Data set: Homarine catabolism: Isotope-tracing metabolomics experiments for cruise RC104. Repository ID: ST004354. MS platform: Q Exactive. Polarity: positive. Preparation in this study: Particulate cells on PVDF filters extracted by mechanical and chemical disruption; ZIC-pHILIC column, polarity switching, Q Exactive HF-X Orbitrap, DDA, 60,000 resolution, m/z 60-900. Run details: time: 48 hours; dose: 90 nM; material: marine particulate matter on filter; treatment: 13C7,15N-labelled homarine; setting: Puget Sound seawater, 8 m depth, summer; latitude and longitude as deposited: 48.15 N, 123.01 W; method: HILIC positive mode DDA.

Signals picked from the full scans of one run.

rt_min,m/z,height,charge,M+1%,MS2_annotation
8.07,206.0964,1.8e5,-,-,
8.11,190.1072,2.5e5,1,10,C8H16NO4+
8.11,166.1073,1.9e5,-,-,
8.14,198.0759,5.5e6,1,10,C9H12NO4+
8.14,269.0877,1.4e5,-,-,
8.16,150.0582,8.7e5,1,8,Methionine; C5H11NO2S [M+H]+
8.16,194.0844,1.4e5,1,12,
8.16,213.0983,1.2e5,-,-,
8.18,133.0317,2.1e5,1,7,
8.18,259.1472,1.1e5,-,-,
8.22,137.0457,4.3e5,-,-,
8.25,124.0412,3.7e5,-,-,
8.27,160.0967,1.4e6,1,6,
8.27,218.1385,3.9e5,1,13,C10H20NO4+
8.29,194.0844,1.4e5,-,-,
8.36,212.0949,1.5e6,-,-,C7H18NO4S+
8.45,138.0548,2.2e7,1,8,
8.45,94.0655,1.1e5,1,12,
8.47,205.0970,1.6e5,-,-,C11H13N2O2+
8.47,159.0915,9.6e4,-,-,
8.49,347.1445,2.0e6,1,15,C14H23N2O8+
8.49,188.0705,1.2e5,-,-,
8.51,176.1280,1.9e5,1,11,
8.58,301.1390,9.7e5,1,15,C13H21N2O6+
8.64,112.0507,8.6e5,1,5,
8.64,244.0926,4.7e5,1,13,
8.64,174.1124,3.8e5,1,9,
8.68,143.0813,1.8e7,1,7,
8.68,97.0764,9.5e5,1,5,C5H9N2+
8.68,158.1538,2.3e5,1,11,
8.68,144.0784,1.2e5,1,11,
8.73,178.1072,9.2e6,1,7,C7H16NO4+
8.73,100.0760,1.5e5,-,-,
8.73,122.0064,1.3e5,1,14,
8.75,128.0706,2.3e5,1,10,C6H10NO2+
8.75,102.0917,1.2e5,-,-,
8.77,181.0307,2.6e5,1,4,
8.79,197.1144,1.9e5,1,11,
8.79,176.0916,1.4e5,1,6,
8.79,170.1174,1.3e5,1,9,
8.81,162.1123,4.1e6,1,8,C7H16NO3+
8.81,166.0643,5.8e5,-,-,
8.81,165.0676,5.0e5,1,8,
8.81,221.0840,1.9e5,1,13,
8.81,153.0535,1.5e5,-,-,
8.83,152.0565,4.3e6,1,7,guanine; C5H5N5O [M+H]+
8.83,148.0966,3.8e6,1,6,C6H14NO3+
8.86,123.0277,2.5e5,-,-,
8.87,144.1018,1.5e5,1,9,
8.90,104.0709,1.5e6,1,4,
8.90,168.0688,3.3e5,1,5,
8.92,236.1490,6.5e6,1,12,
8.92,146.1174,1.1e6,1,7,
8.92,118.0653,5.6e5,-,-,
8.92,82.0143,1.1e5,-,-,
8.98,121.0318,1.2e7,1,4,C4H9O2S+
9.03,165.0579,4.4e5,1,7,
9.05,180.1017,1.4e6,1,10,
9.05,225.9822,3.6e5,1,5,
9.07,166.0861,6.9e5,1,9,
9.07,189.1232,2.5e5,1,9,C8H17N2O3+
9.09,160.0967,2.9e6,1,8,C7H14NO3+
9.11,82.0143,9.5e4,-,-,
9.17,118.0864,1.2e6,1,7,
9.17,72.0814,4.1e5,-,-,
9.20,130.0863,1.1e5,1,7,Pipecolic acid; C6H11NO2 [M+H]+
9.26,82.0143,1.1e5,-,-,
9.33,82.0143,1.3e5,-,-,
9.37,141.0507,9.5e5,-,-,
9.37,146.0810,2.2e5,1,8,
9.37,175.1076,1.3e5,-,-,C7H15N2O3+
9.37,156.0785,1.1e5,1,11,
9.39,155.0813,1.6e7,1,8,C7H11N2O2+
9.42,139.0501,5.9e5,1,7,Urocanic acid; C6H6N2O2 [M+H]+
9.46,196.0967,1.0e5,1,12,C10H14NO3+
9.49,146.1174,7.8e5,1,8,C7H16NO2+
9.51,158.1174,4.9e5,1,9,C8H16NO2+
9.51,165.0701,2.5e5,-,-,
9.51,161.0919,1.1e5,-,-,
9.53,123.0404,5.5e6,-,-,
9.53,82.0143,1.4e5,-,-,
9.55,116.0707,1.5e7,1,0,
9.55,117.0741,8.4e5,1,3,
9.57,106.0865,1.2e6,1,4,C4H11NO2 [M+H]+
9.57,70.0658,1.1e6,1,4,
9.57,284.0986,1.2e5,1,15,C10H14N5O5+
9.57,117.0678,1.1e5,1,10,
9.60,88.0762,2.1e5,-,-,
9.64,125.0379,7.9e5,-,-,
9.64,124.0412,7.2e5,-,-,
9.69,198.0889,1.9e5,1,8,
9.73,152.0705,7.1e5,1,8,
9.73,143.0484,1.4e5,-,-,
9.73,142.0516,1.2e5,-,-,
9.75,144.1017,5.2e6,1,7,C7H14NO2+
9.82,155.0102,1.9e5,-,-,
9.82,303.1547,1.2e5,1,16,
9.86,174.1487,5.3e5,1,11,
9.86,142.0861,5.0e5,1,8,
9.90,134.0811,1.5e6,1,5,C5H12NO3+
9.94,166.0861,1.1e6,1,9,
9.94,144.0784,1.3e5,1,18,
9.97,132.1018,5.6e7,1,7,
9.97,143.0814,2.6e6,1,7,
9.97,133.0989,2.6e5,1,10,
9.99,246.0970,2.4e5,-,-,C10H16NO6+
10.03,124.0415,5.0e5,-,-,
10.05,160.0967,1.5e6,1,7,C7H14NO3+
10.07,148.0425,5.1e5,1,10,C5H10NO2S+
10.07,137.0512,2.5e5,-,-,
10.07,190.1436,1.6e5,-,-,C9H20NO3+
10.11,118.0864,9.2e5,-,-,
10.11,138.0548,2.3e5,-,-,
10.15,182.0811,6.0e5,-,-,
10.15,145.0607,2.3e5,-,-,
10.15,135.4534,1.2e5,-,-,
10.15,136.0754,1.0e5,-,-,
10.19,141.0063,3.6e5,-,-,
10.23,136.0467,1.4e6,-,-,
10.23,94.5459,2.0e5,-,-,
10.23,148.0966,1.1e5,-,-,
10.25,135.0473,1.6e8,1,6,
10.27,162.1123,3.4e6,-,-,C7H16NO3+
10.27,134.6422,2.3e5,-,-,
10.27,135.4543,2.2e5,-,-,
10.29,63.0270,4.3e5,-,-,
10.29,160.1331,4.1e5,1,10,C8H18NO2+
10.31,146.1174,6.8e6,1,7,C7H16NO2+
10.33,163.1157,2.3e5,-,-,
10.33,179.0735,1.2e5,-,-,
10.39,129.0659,2.3e7,1,6,
10.39,130.0629,2.7e5,1,11,
10.39,100.0397,2.1e5,-,-,
10.41,236.1490,1.8e7,1,11,C10H22NO5+
10.41,237.1462,1.1e5,1,23,
10.47,137.0531,2.5e5,-,-,
10.49,161.0920,1.8e6,1,7,
10.49,144.0654,5.7e5,1,5,
10.49,98.0604,2.5e5,-,-,
10.51,187.1076,1.5e6,1,9,
10.53,166.0531,9.7e4,-,-,
10.66,272.1337,8.5e5,1,10,
10.66,203.0968,3.2e5,-,-,
10.66,195.0764,2.1e5,-,-,
10.66,874.0730,1.3e5,-,-,
10.68,255.1072,2.3e5,1,10,C9H19O8+
10.70,85.0765,1.9e5,-,-,
10.75,393.0500,1.1e5,-,-,
10.75,287.0437,1.1e5,-,-,
10.75,872.0759,1.0e5,-,-,
10.77,713.0661,4.0e6,1,10,
10.77,711.0691,3.3e6,1,11,
10.77,717.0602,1.8e6,1,6,
10.77,709.0722,1.7e6,1,9,
10.77,553.0583,4.5e5,-,-,
10.77,552.0598,4.3e5,-,-,
10.77,707.0752,3.8e5,1,9,
10.77,554.0568,3.7e5,-,-,
10.77,551.0613,2.9e5,-,-,
10.77,721.0544,2.3e5,1,8,
10.77,446.0533,2.3e5,1,27,
10.77,555.0553,2.2e5,1,54,
10.77,342.0439,2.2e5,-,-,
10.77,285.0466,1.6e5,-,-,
10.77,607.0595,9.6e4,-,-,
10.80,338.0498,7.1e5,-,-,
10.80,340.0469,5.4e5,-,-,
10.80,336.0527,3.4e5,-,-,
10.80,716.0604,2.5e5,-,-,
10.80,550.0627,1.6e5,-,-,
10.80,391.0529,1.3e5,-,-,
10.82,179.0404,5.5e5,-,-,
10.82,177.0434,5.3e5,-,-,
10.82,111.0919,2.9e5,1,8,C6H11N2+
10.82,444.0563,1.9e5,1,35,
10.82,90.0554,1.5e5,-,-,
10.82,283.0496,1.0e5,-,-,
10.84,114.5585,1.8e5,-,-,
10.84,181.0374,1.6e5,-,-,
10.84,873.0745,1.4e5,-,-,
10.84,339.0483,1.2e5,-,-,
10.84,875.0715,1.1e5,1,79,
10.84,289.1391,1.1e5,-,-,
10.88,176.1280,2.0e6,1,9,C8H18NO3+
10.90,198.0039,1.8e5,-,-,
10.93,259.1285,1.1e5,-,-,C11H19N2O5+
10.97,176.0916,1.7e5,1,9,
11.00,159.0763,3.3e6,1,6,
11.00,192.1228,2.7e5,1,9,
11.04,164.0916,1.9e5,-,-,
11.04,174.0872,1.7e5,-,-,
11.06,190.1072,2.4e5,1,12,C8H16NO4+
11.08,207.9833,1.5e5,-,-,
11.10,252.1437,1.9e7,1,12,C10H22NO6+
11.10,247.0575,9.1e5,1,8,
11.10,95.0442,2.4e5,-,-,
11.10,253.1409,9.8e4,-,-,
11.12,156.0324,2.9e5,-,-,Cysteinolic acid; C3H9NO4S [M+H]+
11.14,195.0104,1.4e5,-,-,
11.14,98.9845,1.3e5,-,-,
